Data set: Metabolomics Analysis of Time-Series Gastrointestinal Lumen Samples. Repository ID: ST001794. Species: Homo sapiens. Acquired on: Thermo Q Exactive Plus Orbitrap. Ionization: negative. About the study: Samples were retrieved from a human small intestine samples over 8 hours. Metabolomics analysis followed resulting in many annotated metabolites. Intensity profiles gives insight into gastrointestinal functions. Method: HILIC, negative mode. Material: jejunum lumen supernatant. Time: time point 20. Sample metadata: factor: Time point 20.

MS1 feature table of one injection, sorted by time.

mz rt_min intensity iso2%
267.095 8.28 2.5e5 -
335.083 8.28 1.4e5 -
279.098 8.29 1.7e5 -
301.080 8.29 6.7e4 -
318.166 8.29 3.2e5 2
618.309 8.29 2.0e5 6
310.065 8.29 1.1e5 -
110.984 8.29 1.1e5 -
361.090 8.30 1.1e5 30
92.926 8.30 7.6e4 -
61.987 8.31 2.1e5 -
221.005 8.31 1.1e5 10
102.955 8.32 2.7e5 -
298.061 8.32 7.8e4 -
379.161 8.32 6.6e4 -
286.911 8.32 9.0e4 -
104.952 8.32 8.6e4 -
194.905 8.32 7.1e4 -
116.927 8.32 4.4e5 -
210.930 8.32 1.8e5 -
275.053 8.32 1.4e5 35
92.926 8.32 8.6e4 -
208.933 8.33 4.2e5 -
61.987 8.34 2.1e5 -
132.866 8.34 2.9e5 -
268.941 8.34 1.3e5 -
116.927 8.34 4.7e5 -
246.959 8.34 1.0e5 -
184.033 8.34 8.3e4 -
336.929 8.34 6.9e4 -
78.957 8.35 5.0e5 -
316.150 8.35 1.1e5 -
168.942 8.35 1.0e5 -
244.959 8.35 8.4e4 -
178.971 8.35 3.4e5 -
127.050 8.36 8.9e4 -
244.129 8.36 3.9e5 -
251.076 8.36 9.2e4 -
215.103 8.37 3.4e5 -
428.140 8.37 8.3e4 -
418.111 8.38 3.1e5 28
74.023 8.38 2.3e5 -
122.074 8.38 1.4e5 -
322.012 8.38 7.5e4 -
347.074 8.39 2.0e5 34
138.969 8.39 8.2e4 -
132.866 8.40 3.1e5 -
252.025 8.40 2.2e5 52
430.155 8.40 2.0e5 -
327.078 8.40 1.5e5 -
257.056 8.40 1.2e5 -
203.027 8.40 1.2e5 -
501.193 8.40 8.9e4 -
435.187 8.40 8.2e4 -
259.978 8.40 7.2e4 -
373.172 8.40 6.5e4 -
176.008 8.40 4.1e5 32
74.023 8.40 4.0e5 -
292.015 8.40 3.2e5 10
100.932 8.40 3.0e5 -
171.076 8.40 1.9e5 -
297.047 8.40 1.8e5 -
267.146 8.40 1.6e5 -
346.161 8.40 1.0e5 -
157.930 8.40 9.6e4 -
119.053 8.41 3.6e5 -
269.153 8.41 3.0e5 -
235.045 8.41 2.3e5 -
75.029 8.41 2.1e5 -
332.109 8.41 1.5e5 -
72.008 8.41 8.5e4 -
131.033 8.41 7.0e4 -
208.059 8.41 6.6e4 -
264.010 8.42 4.4e5 3
181.040 8.42 2.0e5 -
274.140 8.42 1.7e5 -
175.023 8.42 1.4e5 -
233.929 8.42 1.3e5 -
143.950 8.42 1.0e5 -
182.056 8.42 7.6e4 -
263.115 8.42 7.2e4 -
242.114 8.42 7.1e4 -
267.098 8.42 2.4e5 -
345.177 8.42 1.5e5 -
233.935 8.42 9.1e4 -
191.068 8.43 5.0e5 -
259.056 8.43 7.9e4 -
183.037 8.43 6.8e4 -
129.018 8.43 6.5e4 -
124.084 8.44 1.8e5 -
286.140 8.44 1.7e5 -
331.161 8.44 5.8e5 -
344.039 8.44 6.9e4 -
74.023 8.45 1.6e5 -
361.090 8.46 1.7e5 34
89.023 8.46 3.3e5 -
309.108 8.46 2.2e5 -
227.064 8.46 1.7e5 -
260.124 8.46 8.7e4 -
302.135 8.47 9.9e4 -
295.093 8.48 1.3e5 -
230.114 8.48 1.3e5 -
78.957 8.48 1.4e5 -
271.090 8.49 1.8e5 -
263.106 8.49 7.0e4 -
116.927 8.50 4.4e5 -
75.007 8.50 1.1e5 -
102.955 8.51 2.1e5 -
316.150 8.51 7.4e4 -
87.007 8.51 6.9e4 -
387.188 8.51 6.9e4 -
116.927 8.51 4.8e5 -
61.987 8.51 2.7e5 -
318.166 8.51 1.3e5 -
140.985 8.51 9.7e4 -
142.011 8.51 8.8e4 -
260.957 8.52 3.6e5 -
75.007 8.52 1.1e5 -
214.048 8.52 7.5e4 -
172.957 8.53 3.9e5 -
65.013 8.53 1.2e5 -
102.955 8.53 2.5e5 -
61.987 8.53 2.3e5 -
78.957 8.53 1.2e5 -
378.103 8.53 6.8e4 -
365.146 8.54 1.9e5 -
89.023 8.54 4.1e5 -
267.098 8.54 1.8e5 -
287.135 8.54 1.4e5 -
218.962 8.54 9.1e4 -
290.087 8.55 8.7e4 -
244.129 8.56 5.6e5 -
387.113 8.56 5.7e5 4
341.108 8.56 2.2e5 -
418.111 8.56 2.2e5 31
428.140 8.56 8.4e4 -
312.117 8.56 7.0e4 -
115.919 8.56 1.4e5 -
455.101 8.57 1.3e5 -
404.104 8.57 7.4e4 -
118.049 8.58 2.2e5 -
275.053 8.58 5.1e5 32
231.098 8.58 4.9e5 -
253.080 8.58 1.6e5 -
213.086 8.58 1.1e5 -
239.076 8.58 8.6e4 -
321.067 8.58 7.6e4 -
101.023 8.59 9.6e4 -
110.984 8.60 7.3e4 -
116.927 8.60 3.8e5 -
311.085 8.60 9.1e4 -
333.067 8.60 7.7e4 -
145.060 8.61 1.8e5 -
257.075 8.61 1.3e5 -
299.918 8.61 9.2e4 -
359.156 8.62 1.2e5 -
304.151 8.63 2.7e5 -
61.987 8.63 2.2e5 -
115.919 8.63 1.4e5 -
118.049 8.63 1.4e5 -
102.955 8.63 3.0e5 -
104.952 8.64 1.1e5 -
116.927 8.64 3.6e5 -
316.947 8.64 1.4e5 -
232.924 8.64 9.0e4 -
102.955 8.65 3.2e5 -
248.960 8.65 2.4e5 -
92.926 8.65 1.1e5 -
180.972 8.65 1.1e5 -
190.927 8.65 8.9e4 -
94.924 8.65 8.3e4 -
115.919 8.66 1.4e5 -
116.927 8.67 3.7e5 -
132.866 8.67 3.1e5 -
61.987 8.67 1.9e5 -
377.085 8.68 3.9e5 32
300.013 8.68 9.1e4 -
232.025 8.68 3.9e5 4
171.076 8.68 1.4e5 -
221.996 8.68 1.3e5 -
387.113 8.68 1.2e5 -
265.093 8.68 8.8e4 -
87.007 8.68 6.6e4 -
229.082 8.69 1.1e5 -
75.007 8.69 1.0e5 -
115.919 8.69 1.2e5 -
245.042 8.70 1.8e5 -
172.088 8.70 1.7e5 -
128.034 8.70 1.1e5 -
332.089 8.70 9.8e4 -
350.971 8.70 8.8e4 -
281.036 8.70 8.3e4 -
127.050 8.70 5.1e5 -
213.048 8.70 5.1e5 -
319.026 8.70 7.6e4 -
302.100 8.71 3.2e5 -
131.075 8.71 2.3e5 -
203.019 8.71 1.9e5 -
242.079 8.71 8.2e4 -
205.016 8.71 6.5e4 -
